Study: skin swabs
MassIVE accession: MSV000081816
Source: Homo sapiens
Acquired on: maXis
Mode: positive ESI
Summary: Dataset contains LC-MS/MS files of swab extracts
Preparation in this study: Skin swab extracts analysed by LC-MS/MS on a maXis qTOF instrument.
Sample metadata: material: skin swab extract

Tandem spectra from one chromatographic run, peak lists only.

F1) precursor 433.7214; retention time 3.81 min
193.050 100
228.122 43
237.077 39
177.110 32
210.117 29
149.025 24
132.073 22
142.999 21
164.114 21
416.721 19
220.141 19
281.106 19
426.002 18
152.060 17
296.862 17
390.234 17
150.025 17
209.101 16
337.160 16
394.175 16
137.098 15
263.144 13

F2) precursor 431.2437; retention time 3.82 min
193.052 100
194.053 40
228.124 36
237.076 31
226.109 30
416.204 29
415.266 26
428.162 24
288.086 24
282.882 22
196.045 22
421.461 20
145.936 19
149.024 19
393.007 19
277.106 18
103.064 17
229.047 17
188.126 16
394.155 16
270.105 16
206.075 15

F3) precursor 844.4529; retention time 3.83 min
193.048 100
844.460 77
820.408 46
237.082 34
281.102 33
842.458 32
834.317 31
508.247 29
786.900 29
386.692 28
582.849 28
133.087 27
450.265 27
226.099 24
479.049 23
802.458 22
679.384 22
333.097 21
812.495 20
754.504 19
818.428 19
692.682 17

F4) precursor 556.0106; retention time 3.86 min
133.087 100
177.115 98
89.060 80
309.192 24
221.144 24
265.168 21
175.101 21
124.080 19
283.178 18
298.171 15
210.113 13
147.098 11
547.322 10
548.663 10
135.095 9
155.097 9
223.147 9
327.204 9
481.265 9
103.041 8
238.086 8
134.087 8

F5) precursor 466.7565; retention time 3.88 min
193.050 100
194.049 36
237.077 35
240.099 30
199.100 27
251.083 27
149.038 25
433.191 23
155.068 23
177.116 22
421.234 22
89.059 21
320.855 20
221.137 20
303.193 19
407.168 17
445.256 17
173.080 16
191.182 15
103.093 15
450.334 15
263.116 15

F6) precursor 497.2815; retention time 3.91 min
193.051 100
237.076 40
133.087 15
103.076 12
491.238 12
124.085 10
491.746 8
394.298 8
365.260 7
466.757 7
469.843 7
219.155 7
87.051 7
263.181 7
281.106 7
135.103 6
177.110 6
497.284 6
486.300 6
479.248 6
433.287 6
233.131 6

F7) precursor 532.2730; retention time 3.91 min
129.054 100
147.070 63
89.059 54
239.146 49
248.087 44
164.063 42
217.162 40
227.215 40
130.057 39
87.042 38
407.249 37
197.064 35
101.057 34
371.184 34
415.249 32
208.108 31
504.312 30
530.237 30
138.032 30
228.120 29
223.150 27
358.097 26

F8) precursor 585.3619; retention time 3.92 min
177.112 100
89.057 84
133.087 73
221.138 48
87.042 31
117.086 25
131.069 21
208.129 18
305.164 18
368.730 18
483.118 18
309.197 18
161.124 16
199.130 16
219.159 16
287.178 16
401.153 16
166.084 15
238.189 15
245.182 14
341.153 14
363.071 14

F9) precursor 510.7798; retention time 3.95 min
193.049 100
509.232 43
133.084 37
177.115 36
278.157 28
80.029 28
237.070 27
325.120 24
214.102 23
163.112 23
176.911 23
177.049 22
149.020 22
342.086 22
416.217 22
103.076 21
87.044 21
283.173 20
383.239 20
195.136 19
189.127 19
246.879 18

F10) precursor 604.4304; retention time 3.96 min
604.426 100
587.403 22
387.229 21
450.202 17
173.097 17
265.160 16
365.963 16
588.420 16
264.218 16
320.177 15
360.205 15
532.372 14
361.115 13
505.276 13
470.130 13
191.136 12
351.242 12
228.116 12
244.086 12
397.212 12
589.414 12
262.163 11

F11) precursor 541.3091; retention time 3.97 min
193.049 100
133.088 47
89.057 30
535.770 25
237.079 23
161.126 19
521.511 17
532.791 16
282.157 15
132.986 15
298.168 14
252.162 14
166.089 13
472.202 12
175.129 12
510.023 12
134.097 12
414.217 12
410.172 12
525.286 11
310.101 10
509.997 10

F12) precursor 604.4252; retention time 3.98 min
604.427 100
587.397 34
499.518 31
90.067 24
371.142 22
189.114 20
402.186 19
443.141 19
590.430 19
344.188 18
602.416 17
235.149 17
219.160 17
383.011 17
455.941 16
249.170 16
449.016 16
461.296 16
408.978 16
588.401 15
308.232 15
279.061 14

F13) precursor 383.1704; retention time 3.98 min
193.009 100
105.094 62
310.102 49
130.890 46
381.197 46
211.038 45
331.180 45
88.083 42
209.105 42
261.117 38
341.134 38
347.193 37
232.101 33
365.190 33
295.196 29
345.164 29
337.950 29
186.825 27
207.099 25
176.009 24
231.177 22
273.189 22

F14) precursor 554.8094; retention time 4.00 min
193.050 100
133.084 36
237.077 33
553.251 26
171.078 20
145.084 19
341.172 16
102.067 15
551.303 15
262.117 14
218.137 13
320.078 12
173.095 11
195.056 11
177.116 11
89.060 11
367.216 11
332.222 11
519.104 11
538.940 10
415.194 10
435.735 10

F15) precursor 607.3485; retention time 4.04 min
193.049 100
237.076 28
194.052 18
89.057 14
177.114 13
598.833 11
110.036 9
437.223 9
175.094 8
133.088 8
518.929 8
281.105 8
438.238 7
475.909 7
493.270 7
196.087 7
418.141 6
605.435 6
475.222 6
583.528 6
103.041 6
90.056 6

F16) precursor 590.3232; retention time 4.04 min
193.053 100
237.076 48
588.313 40
588.364 30
149.022 26
177.112 25
194.021 20
176.079 16
191.071 16
89.059 15
325.130 15
251.031 14
281.114 14
353.892 14
376.183 13
312.196 12
241.166 12
133.087 11
239.134 11
293.210 11
517.927 11
305.863 10

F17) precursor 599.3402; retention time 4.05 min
193.053 100
597.276 91
237.072 73
133.085 47
147.103 39
544.813 34
326.124 33
325.127 32
255.081 31
115.077 28
101.060 28
265.162 27
378.920 26
89.057 26
414.954 26
159.097 25
413.722 25
239.082 24
546.338 24
579.299 24
282.100 23
405.205 23

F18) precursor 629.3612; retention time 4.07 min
193.047 100
237.075 27
133.085 25
629.357 21
228.118 15
193.093 12
620.842 10
281.100 9
576.701 9
621.364 9
177.117 9
134.088 8
155.094 8
623.338 8
623.452 8
295.685 8
622.796 7
593.260 7
440.157 7
621.851 7
117.091 7
447.212 7

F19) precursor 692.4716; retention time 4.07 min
692.482 100
690.464 40
681.385 38
133.082 36
249.066 33
263.155 29
675.438 28
177.114 28
435.917 25
594.332 25
338.024 25
449.073 25
532.127 25
566.311 25
604.755 24
439.291 24
469.107 24
147.097 24
465.246 22
236.054 22
689.360 22
230.112 22

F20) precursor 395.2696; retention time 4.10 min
118.085 100
161.136 35
276.981 32
151.083 30
191.149 25
208.098 25
224.135 24
247.945 24
101.056 23
330.897 22
362.178 19
265.147 19
218.120 18
337.250 16
359.996 12
360.764 9
392.116 5

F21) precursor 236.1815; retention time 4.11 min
171.114 100
226.214 59
183.175 33
95.085 30
184.173 21
145.099 20
172.116 14
109.104 14
227.168 10
170.967 10
191.861 9
127.110 7
172.042 7
123.110 7
141.104 7
189.129 7
117.055 5
135.118 5
227.213 5
227.786 4

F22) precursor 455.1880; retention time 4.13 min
455.188 100
193.044 12
133.085 7
195.100 7
177.115 7
422.274 6
409.155 6
415.118 5
304.869 5
266.009 5
429.284 5
322.225 4
407.948 4
453.229 4
89.059 4
397.144 4
339.081 4
238.076 4
337.225 4
149.031 3
195.073 3
87.041 3

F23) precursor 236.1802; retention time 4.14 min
171.112 100
183.175 30
201.116 16
101.076 15
123.115 14
145.090 14
150.106 13
226.213 13
219.161 13
201.149 12
149.131 11
152.934 10
231.186 10
139.081 5

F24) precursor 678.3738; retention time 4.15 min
193.048 100
177.110 83
133.085 52
306.144 43
284.130 42
417.203 42
551.998 42
392.167 41
526.279 41
578.574 39
426.024 38
323.203 38
437.037 36
281.200 35
248.929 35
676.380 35
503.065 34
615.174 34
326.186 34
258.167 33
317.994 33
563.477 32

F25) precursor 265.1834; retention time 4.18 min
226.216 100
183.173 56
171.112 55
245.132 34
244.116 30
170.104 29
246.135 25
125.072 24
131.120 21
186.085 21
83.085 20
185.089 17
172.117 17
145.091 16
169.094 16
257.161 15
162.119 15
185.131 14
171.094 14
109.092 13
173.128 13
249.141 13

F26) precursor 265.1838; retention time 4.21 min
185.090 100
226.218 64
252.051 25
203.081 25
231.155 21
113.103 18
247.147 14
227.214 13
226.187 12
186.098 12
171.109 7

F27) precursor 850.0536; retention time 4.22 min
808.008 100
263.120 21
845.421 19
543.971 19
808.995 17
402.212 16
635.971 16
244.100 15
228.138 15
453.244 15
685.217 14
821.395 14
808.091 13
217.102 12
435.315 12
237.162 11
228.115 10
361.198 10
832.446 10
760.963 10
360.066 10
716.370 10

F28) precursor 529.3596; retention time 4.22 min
193.047 100
529.364 42
87.043 25
133.084 21
237.078 15
226.211 13
304.145 13
344.794 12
178.118 11
524.278 11
185.066 11
207.127 11
254.150 10
147.114 10
185.096 9
102.067 9
177.124 9
131.070 9
168.109 9
309.041 9
199.098 8
248.101 8

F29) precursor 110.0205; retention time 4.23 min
110.020 100
98.517 88

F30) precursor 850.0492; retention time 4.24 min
808.003 100
809.011 39
850.053 28
193.045 23
803.587 19
835.610 15
228.122 14
237.063 14
337.940 13
676.001 13
210.085 12
359.206 12
304.159 11
831.097 11
373.121 10
215.061 10
103.039 10
191.073 10
797.452 9
133.085 9
581.271 9
848.330 9
